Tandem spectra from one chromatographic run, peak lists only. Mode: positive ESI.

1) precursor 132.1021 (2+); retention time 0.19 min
86.097 ... 100
132.102 ... 7
69.071 ... 6

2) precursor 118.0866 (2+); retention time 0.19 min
72.082 ... 100
55.055 ... 23
118.087 ... 23
101.060 ... 19
100.076 ... 10
56.050 ... 9
82.066 ... 5

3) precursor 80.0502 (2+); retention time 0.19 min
80.050 ... 100
53.039 ... 2

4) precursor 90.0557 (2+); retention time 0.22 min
72.082 ... 100
70.066 ... 6
90.056 ... 5

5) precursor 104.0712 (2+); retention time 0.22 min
87.045 ... 100
58.066 ... 62
86.061 ... 35
69.034 ... 24
104.071 ... 23
96.229 ... 6
57.034 ... 5
82.722 ... 5
82.617 ... 5
121.794 ... 5
79.298 ... 4
79.235 ... 4
75.802 ... 4
79.206 ... 4
115.208 ... 4

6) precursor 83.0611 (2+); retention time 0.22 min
83.061 ... 100
86.554 ... 5
86.579 ... 5
86.573 ... 5
79.193 ... 5
75.877 ... 5
79.209 ... 4
86.630 ... 4
77.944 ... 4
70.699 ... 4
79.214 ... 4
72.768 ... 4
79.186 ... 4
95.020 ... 4
90.649 ... 4
96.226 ... 4
72.732 ... 4
79.278 ... 3
79.259 ... 3
75.924 ... 3
79.198 ... 3
90.621 ... 3
53.040 ... 3

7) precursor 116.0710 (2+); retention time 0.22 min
70.066 ... 100
116.071 ... 30

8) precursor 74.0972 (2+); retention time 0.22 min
74.097 ... 100
56.050 ... 14
57.034 ... 7
79.907 ... 1
76.543 ... 1
79.960 ... 1
70.422 ... 1
83.442 ... 1
79.854 ... 1
87.276 ... 1
64.418 ... 1
79.823 ... 1
70.426 ... 1
65.011 ... 1
67.634 ... 1
83.436 ... 1
80.058 ... 1
54.130 ... 1
70.337 ... 1
61.662 ... 1

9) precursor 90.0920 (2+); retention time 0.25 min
72.082 ... 100
90.092 ... 60
70.066 ... 8

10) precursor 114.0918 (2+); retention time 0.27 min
114.092 ... 100
69.071 ... 6
96.081 ... 5
79.055 ... 5
87.024 ... 2
97.066 ... 1
83.200 ... 1
79.690 ... 1
55.055 ... 1
68.050 ... 1
76.334 ... 1
79.623 ... 1
95.595 ... 1
87.100 ... 1
77.945 ... 1
79.594 ... 1
79.652 ... 1
91.199 ... 1
95.629 ... 1
87.130 ... 1
76.272 ... 1
83.272 ... 1
72.081 ... 1
95.636 ... 1
79.647 ... 1
87.043 ... 1
58.937 ... 1
90.086 ... 1
73.128 ... 1
83.231 ... 1
58.932 ... 1
100.235 ... 1
56.670 ... 1

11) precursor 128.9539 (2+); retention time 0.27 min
128.954 ... 100
62.983 ... 22
80.092 ... 3
83.628 ... 3
83.671 ... 3
107.878 ... 3
76.656 ... 3
79.948 ... 3
80.096 ... 3
80.022 ... 3
87.469 ... 3
83.620 ... 2
79.913 ... 2
83.677 ... 2
132.372 ... 2
95.877 ... 2
67.790 ... 2
87.431 ... 2
98.509 ... 2
87.461 ... 2
76.726 ... 2
80.125 ... 2
80.028 ... 2
76.662 ... 2
83.070 ... 2
132.277 ... 2
72.473 ... 2
70.533 ... 2
73.559 ... 2

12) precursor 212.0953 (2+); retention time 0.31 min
212.095 ... 100
58.066 ... 6
72.082 ... 4
123.012 ... 2
90.092 ... 2
79.522 ... 1
79.516 ... 1
86.916 ... 1
83.147 ... 1
86.939 ... 1
59.050 ... 1
220.913 ... 1
86.971 ... 1
86.910 ... 1
184.481 ... 1
76.257 ... 1
86.363 ... 1
159.064 ... 1
77.941 ... 1
54.126 ... 1
83.220 ... 1
83.096 ... 1
232.964 ... 1
80.662 ... 1
83.214 ... 1
95.507 ... 1
79.570 ... 1
126.661 ... 1
123.022 ... 1
51.616 ... 1
82.980 ... 1
105.023 ... 1
202.759 ... 1
73.147 ... 1
73.726 ... 1

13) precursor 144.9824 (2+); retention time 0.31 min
121.967 ... 100
62.930 ... 51
144.983 ... 18
79.915 ... 9
86.097 ... 6
87.347 ... 6
76.600 ... 5
83.510 ... 5
103.957 ... 5
128.108 ... 4
76.514 ... 4
79.896 ... 4
79.879 ... 4

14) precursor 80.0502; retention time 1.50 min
80.050 ... 100
53.039 ... 2

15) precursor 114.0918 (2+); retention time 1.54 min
114.092 ... 100
79.055 ... 8
96.081 ... 6
69.071 ... 5
78.701 ... 2
82.235 ... 2
78.655 ... 1
78.712 ... 1
58.935 ... 1
78.726 ... 1
97.065 ... 1
72.275 ... 1
82.185 ... 1
78.623 ... 1
104.009 ... 1
86.041 ... 1
68.050 ... 1
96.225 ... 1
86.031 ... 1
86.047 ... 1
69.293 ... 1
104.198 ... 1
78.631 ... 1
94.405 ... 1
78.721 ... 1
82.221 ... 1
130.292 ... 1
72.281 ... 1
100.609 ... 1
78.696 ... 1
82.262 ... 1
85.958 ... 1
99.070 ... 1
72.225 ... 1
78.610 ... 1
90.068 ... 1

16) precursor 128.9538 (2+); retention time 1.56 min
128.954 ... 100
62.983 ... 22
78.943 ... 3
82.456 ... 2
86.251 ... 2
58.937 ... 2
82.462 ... 2
96.228 ... 2
86.272 ... 2
75.592 ... 2
94.656 ... 2
78.958 ... 2
115.663 ... 2
82.511 ... 2
78.911 ... 2
72.493 ... 2
82.494 ... 2
75.559 ... 2
75.610 ... 2
90.248 ... 2
78.878 ... 2
78.948 ... 2
72.517 ... 2
75.620 ... 2
90.300 ... 2
90.306 ... 1
109.768 ... 1
58.028 ... 1
86.280 ... 1
69.550 ... 1
86.244 ... 1
82.570 ... 1
78.870 ... 1
67.744 ... 1
72.503 ... 1
72.339 ... 1

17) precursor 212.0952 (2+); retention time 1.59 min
212.095 ... 100
58.066 ... 5
72.081 ... 4
123.011 ... 3
90.092 ... 3
88.076 ... 1
59.050 ... 1
168.069 ... 1
107.887 ... 1
98.573 ... 1
78.385 ... 1

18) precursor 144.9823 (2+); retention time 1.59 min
121.966 ... 100
62.930 ... 46
144.983 ... 13

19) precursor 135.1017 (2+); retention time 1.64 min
73.066 ... 100
86.201 ... 39
121.792 ... 34
86.221 ... 31
86.231 ... 29
94.712 ... 29
154.195 ... 28
68.896 ... 28
78.873 ... 27
96.233 ... 27
154.178 ... 27
78.938 ... 26
132.179 ... 25
82.423 ... 25
78.904 ... 25
82.446 ... 24
70.700 ... 23
120.024 ... 23
75.633 ... 23
72.437 ... 22
78.868 ... 22
58.940 ... 22
69.519 ... 21
126.732 ... 19

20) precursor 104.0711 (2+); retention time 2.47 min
104.071 ... 100
86.061 ... 93
58.066 ... 51
78.639 ... 42
94.334 ... 40
77.943 ... 38
75.251 ... 38
78.676 ... 37
75.365 ... 37
82.144 ... 37
86.001 ... 35
75.213 ... 35
85.952 ... 34
82.112 ... 34
78.518 ... 33
85.994 ... 33
90.038 ... 32
107.880 ... 32
82.103 ... 32
82.215 ... 32
82.210 ... 31
54.127 ... 30
98.844 ... 30
72.260 ... 30
87.045 ... 30
90.044 ... 29
98.859 ... 29
94.244 ... 29
75.390 ... 29
75.360 ... 29
85.889 ... 28
78.584 ... 28
69.331 ... 28
78.609 ... 28
115.322 ... 27
114.739 ... 27

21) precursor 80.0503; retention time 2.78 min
80.050 ... 100
53.039 ... 1

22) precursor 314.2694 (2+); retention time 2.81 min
279.232 ... 100
297.242 ... 36
67.055 ... 32
81.071 ... 30
95.086 ... 24
109.101 ... 19
261.221 ... 15
79.055 ... 9
123.117 ... 8
77.828 ... 7
86.360 ... 6
121.785 ... 6
135.117 ... 6
93.070 ... 5
83.086 ... 5
137.133 ... 5
55.055 ... 5
107.877 ... 5
99.081 ... 5
81.321 ... 5
107.086 ... 5
64.412 ... 4
212.845 ... 4
159.071 ... 4
205.506 ... 4
85.060 ... 4
70.697 ... 4
78.046 ... 4
171.754 ... 4
71.494 ... 4
96.223 ... 4
85.157 ... 4
77.916 ... 4
81.403 ... 4
75.001 ... 4

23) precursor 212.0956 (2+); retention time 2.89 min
212.095 ... 100
58.066 ... 5
72.082 ... 4
90.092 ... 3
123.011 ... 3
107.880 ... 1
86.365 ... 1
82.410 ... 1
154.543 ... 1
78.885 ... 1
77.942 ... 1
78.866 ... 1
86.200 ... 1
86.156 ... 1
78.919 ... 1
78.914 ... 1
75.556 ... 1
90.272 ... 1
86.254 ... 1
82.582 ... 1
75.563 ... 1
104.512 ... 1
198.246 ... 1
109.767 ... 1
86.352 ... 1
82.467 ... 1
78.999 ... 1
86.194 ... 1
94.662 ... 1
66.243 ... 1
153.568 ... 1
96.224 ... 1
192.751 ... 1
86.236 ... 1
182.227 ... 1
82.524 ... 1

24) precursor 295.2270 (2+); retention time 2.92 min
277.216 ... 100
295.227 ... 37
67.055 ... 31
81.071 ... 29
179.143 ... 25
79.055 ... 23
55.055 ... 18
95.086 ... 16
93.070 ... 16
135.117 ... 16
91.055 ... 15
259.205 ... 13
151.112 ... 13
174.128 ... 12
107.086 ... 12
109.102 ... 11
99.081 ... 11
71.086 ... 11
161.133 ... 11
105.070 ... 10
277.180 ... 10
121.102 ... 10
147.116 ... 10
83.086 ... 10
149.133 ... 9
133.101 ... 9
119.086 ... 8
137.059 ... 8
69.071 ... 8
167.107 ... 4
78.102 ... 4
123.117 ... 4
57.071 ... 4

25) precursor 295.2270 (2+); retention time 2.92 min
277.216 ... 100
295.226 ... 41
67.055 ... 28
81.071 ... 26
179.143 ... 20
95.086 ... 18
151.112 ... 18
79.055 ... 15
91.055 ... 15
55.055 ... 14
259.207 ... 13
93.071 ... 13
99.081 ... 12
71.086 ... 11
277.180 ... 10
121.102 ... 10
135.117 ... 10
107.086 ... 10
109.102 ... 9
174.128 ... 9
161.133 ... 9
105.070 ... 9
69.071 ... 9
119.086 ... 8
95.050 ... 7
133.101 ... 5
241.195 ... 5
149.133 ... 4
147.116 ... 4
83.086 ... 4
209.732 ... 4

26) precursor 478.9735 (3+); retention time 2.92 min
473.299 ... 100
89.060 ... 58
467.624 ... 54
133.086 ... 47
177.112 ... 24
73.029 ... 19
478.978 ... 16
80.055 ... 13
87.045 ... 12
467.958 ... 11
124.081 ... 11
221.138 ... 11
102.068 ... 10
473.632 ... 10
155.099 ... 7
58.042 ... 7

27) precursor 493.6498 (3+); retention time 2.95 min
487.975 ... 100
89.060 ... 50
482.300 ... 45
133.086 ... 40
493.651 ... 23
177.112 ... 19
73.029 ... 17
488.309 ... 14
102.068 ... 12
87.045 ... 11
80.055 ... 10
482.635 ... 7
124.081 ... 7
221.138 ... 6
155.099 ... 6
199.126 ... 5
58.042 ... 5

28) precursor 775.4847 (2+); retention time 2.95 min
775.485 ... 100
89.060 ... 33
133.086 ... 19
177.112 ... 7
87.045 ... 7
73.029 ... 6
766.970 ... 6
102.068 ... 4
80.055 ... 3
155.099 ... 2
124.081 ... 2
73.065 ... 2
131.071 ... 2
117.091 ... 1
58.042 ... 1

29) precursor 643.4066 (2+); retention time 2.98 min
643.406 ... 100
89.060 ... 34
133.086 ... 22
634.893 ... 14
177.112 ... 8
87.045 ... 7
73.029 ... 5
102.068 ... 3
124.081 ... 3
80.055 ... 3
155.099 ... 2
73.065 ... 2
58.042 ... 2
131.070 ... 1
221.138 ... 1

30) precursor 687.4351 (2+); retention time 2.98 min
687.433 ... 100
89.060 ... 30
133.086 ... 18
678.920 ... 11
177.112 ... 6
87.045 ... 6
73.029 ... 5
102.068 ... 3
124.081 ... 2
80.055 ... 2
73.066 ... 2
155.099 ... 2
58.042 ... 1
131.070 ... 1

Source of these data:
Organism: Homo sapiens
Acquired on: Thermo Q Exactive HF hybrid Orbitrap
This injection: time: infancy; clinical group: not peanut allergic (tolerant); material: feces; chromatography: HILIC; SeQuant ZIC-pHILIC (150 x 2.1 mm,5um); allergic infant: Tolerant infant
Title: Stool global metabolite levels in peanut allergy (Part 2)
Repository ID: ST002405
